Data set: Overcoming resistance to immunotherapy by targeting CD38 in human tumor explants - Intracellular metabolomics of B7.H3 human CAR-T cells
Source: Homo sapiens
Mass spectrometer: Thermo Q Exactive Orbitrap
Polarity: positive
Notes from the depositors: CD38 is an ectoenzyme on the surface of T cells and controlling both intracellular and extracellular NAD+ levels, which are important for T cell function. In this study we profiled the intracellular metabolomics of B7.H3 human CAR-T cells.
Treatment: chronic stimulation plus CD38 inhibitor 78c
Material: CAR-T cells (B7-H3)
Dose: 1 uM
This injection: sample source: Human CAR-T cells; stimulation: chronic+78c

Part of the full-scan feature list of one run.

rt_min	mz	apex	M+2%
1.09	263.125	2.6e5	-
1.09	235.119	2.5e5	-
1.09	99.067	2.5e5	-
1.09	244.120	2.5e5	-
1.09	186.124	2.4e5	-
1.09	205.120	2.4e5	-
1.09	153.103	2.4e5	-
1.09	203.093	2.4e5	-
1.09	158.129	2.3e5	-
1.09	217.109	2.3e5	-
1.09	241.120	2.3e5	-
1.11	211.181	4.7e5	-
1.31	117.066	7.2e5	-
1.31	102.066	5.3e5	-
1.31	89.071	4.4e5	-
1.31	116.082	4.0e5	-
1.31	158.093	3.3e5	-
1.41	155.093	1.1e6	-
1.41	169.109	9.7e5	-
1.41	208.120	8.2e5	-
1.41	194.104	7.9e5	-
1.41	102.066	6.9e5	-
1.41	197.104	6.9e5	-
1.41	209.104	6.3e5	-
1.41	130.098	5.4e5	-
1.41	217.120	5.4e5	-
1.41	116.082	5.1e5	-
1.41	195.125	4.6e5	-
1.41	87.092	4.5e5	-
1.41	211.119	4.4e5	-
1.41	236.115	4.2e5	-
1.41	234.135	4.1e5	-
1.41	183.124	4.0e5	-
1.41	223.119	3.9e5	-
1.41	247.130	3.6e5	-
1.41	222.135	3.5e5	-
1.41	233.115	3.3e5	-
1.41	250.130	3.3e5	-
1.41	172.108	3.2e5	-
1.41	185.104	3.1e5	-
1.41	219.099	3.1e5	-
1.41	171.088	2.9e5	-
1.41	210.099	2.8e5	-
1.41	224.114	2.8e5	-
1.41	222.099	2.7e5	-
1.41	273.146	2.4e5	-
1.41	199.119	2.3e5	-
1.47	103.087	1.5e6	-
1.47	119.082	9.7e5	-
1.47	128.118	4.2e5	-
1.57	887.565	2.4e5	-
1.59	103.087	1.4e6	-
1.59	904.592	1.1e6	-
1.61	123.067	2.3e6	-
1.61	136.087	2.2e6	-
1.61	217.120	2.2e6	-
1.61	101.071	2.0e6	-
1.61	193.109	2.0e6	-
1.61	163.098	1.9e6	-
1.61	175.098	1.8e6	-
1.61	208.120	1.8e6	-
1.61	149.082	1.8e6	-
1.61	220.120	1.7e6	-
1.61	181.109	1.6e6	-
1.61	194.104	1.6e6	-
1.61	155.093	1.6e6	-
1.61	170.093	1.6e6	-
1.61	165.077	1.6e6	-
1.61	145.097	1.6e6	-
1.61	169.109	1.5e6	-
1.61	167.093	1.4e6	-
1.61	232.120	1.3e6	-
1.61	206.104	1.3e6	-
1.61	202.109	1.3e6	-
1.61	139.098	1.3e6	-
1.61	126.103	1.2e6	-
1.61	191.093	1.1e6	-
1.61	161.082	1.1e6	-
1.61	178.109	1.1e6	-
1.61	168.113	1.1e6	-
1.61	176.093	1.1e6	-
1.61	164.093	1.1e6	-
1.61	188.093	1.0e6	-
1.61	141.077	1.0e6	-
1.61	156.077	1.0e6	-
1.61	209.104	9.7e5	-
1.61	205.109	9.7e5	-
1.61	164.082	9.7e5	-
1.61	218.104	9.7e5	-
1.61	554.177	9.7e5	39
1.61	259.130	9.3e5	-
1.61	177.114	9.3e5	-
1.61	150.103	9.1e5	-
1.61	144.113	8.9e5	-
1.61	247.130	8.8e5	-
1.61	216.125	8.4e5	-
1.61	245.115	8.1e5	-
1.61	184.108	8.0e5	-
1.61	236.114	7.8e5	-
1.61	219.099	7.8e5	-
1.61	182.093	7.6e5	-
1.61	233.115	7.4e5	-
1.61	223.119	7.4e5	-
1.61	250.130	7.2e5	-
1.61	627.535	7.1e5	-
1.61	180.088	7.1e5	-
1.61	142.098	7.0e5	-
1.61	187.098	7.0e5	-
1.61	183.124	6.9e5	-
1.61	173.082	6.8e5	-
1.61	204.125	6.7e5	-
1.61	906.606	6.6e5	-
1.61	229.120	6.6e5	-
1.61	222.135	6.4e5	-
1.61	178.098	6.3e5	-
1.61	246.135	6.3e5	-
1.61	150.066	6.2e5	-
1.61	192.125	6.1e5	-
1.61	244.120	6.1e5	-
1.61	192.088	5.9e5	-
1.61	273.146	5.8e5	-
1.61	183.088	5.7e5	-
1.61	214.109	5.6e5	-
1.61	231.135	5.6e5	-
1.61	235.131	5.5e5	-
1.61	180.113	5.4e5	-
1.61	219.124	5.4e5	-
1.61	241.120	5.3e5	-
1.61	196.108	5.1e5	-
1.61	204.088	5.0e5	-
1.61	222.099	4.9e5	-
1.61	243.135	4.9e5	-
1.61	256.131	4.8e5	-
1.61	221.104	4.6e5	-
1.61	124.051	4.6e5	-
1.61	217.109	4.4e5	-
1.61	235.119	4.2e5	-
1.61	172.108	4.0e5	-
1.61	838.560	3.8e5	-
1.61	228.124	3.7e5	-
1.61	780.589	3.7e5	-
1.61	629.551	3.6e5	-
1.61	207.088	3.0e5	-
1.61	836.545	2.8e5	-
1.61	162.103	2.7e5	-
1.61	926.271	2.5e5	-
1.63	702.214	1.1e6	51
1.63	814.632	8.3e5	-
1.63	748.527	7.7e5	-
1.63	777.233	5.5e5	-
1.63	838.630	5.4e5	-
1.63	850.251	4.9e5	82
1.63	778.232	4.5e5	-
1.63	820.623	4.5e5	-
1.63	480.158	3.8e5	-
1.63	832.587	3.5e5	-
1.63	445.120	3.3e5	-
1.63	441.330	3.2e5	-
1.63	463.344	3.1e5	-
1.63	812.544	3.0e5	-
1.63	642.516	2.4e5	-
1.65	766.574	9.2e5	-
1.65	776.233	7.2e5	-
1.65	905.596	6.2e5	-
1.65	463.131	5.8e5	-
1.65	790.563	3.7e5	-
1.65	611.159	2.8e5	-
1.65	355.070	2.7e5	-
1.65	381.298	2.7e5	-
1.67	782.570	2.3e6	-
1.67	808.586	2.3e6	-
1.67	746.606	2.3e6	-
1.67	812.616	1.8e6	-
1.67	758.570	1.7e6	-
1.67	784.585	1.6e6	-
1.67	794.606	1.6e6	-
1.67	834.602	1.6e6	-
1.67	688.521	1.6e6	-
1.67	750.543	1.4e6	-
1.67	734.571	1.4e6	-
1.67	768.553	1.3e6	26
1.67	371.101	1.3e6	-
1.67	223.064	1.2e6	-
1.67	389.112	1.2e6	23
1.67	836.616	1.2e6	-
1.67	746.570	1.1e6	23
1.67	628.500	1.1e6	-
1.67	718.575	1.1e6	-
1.67	540.448	1.1e6	-
1.67	796.620	9.7e5	28
1.67	744.591	9.2e5	-
1.67	806.571	9.1e5	-
1.67	678.480	9.1e5	37
1.67	496.422	8.6e5	-
1.67	774.600	8.6e5	-
1.67	792.590	8.2e5	-
1.67	766.533	8.2e5	-
1.67	634.453	8.1e5	-
1.67	672.527	7.7e5	-
1.67	538.521	6.1e5	-
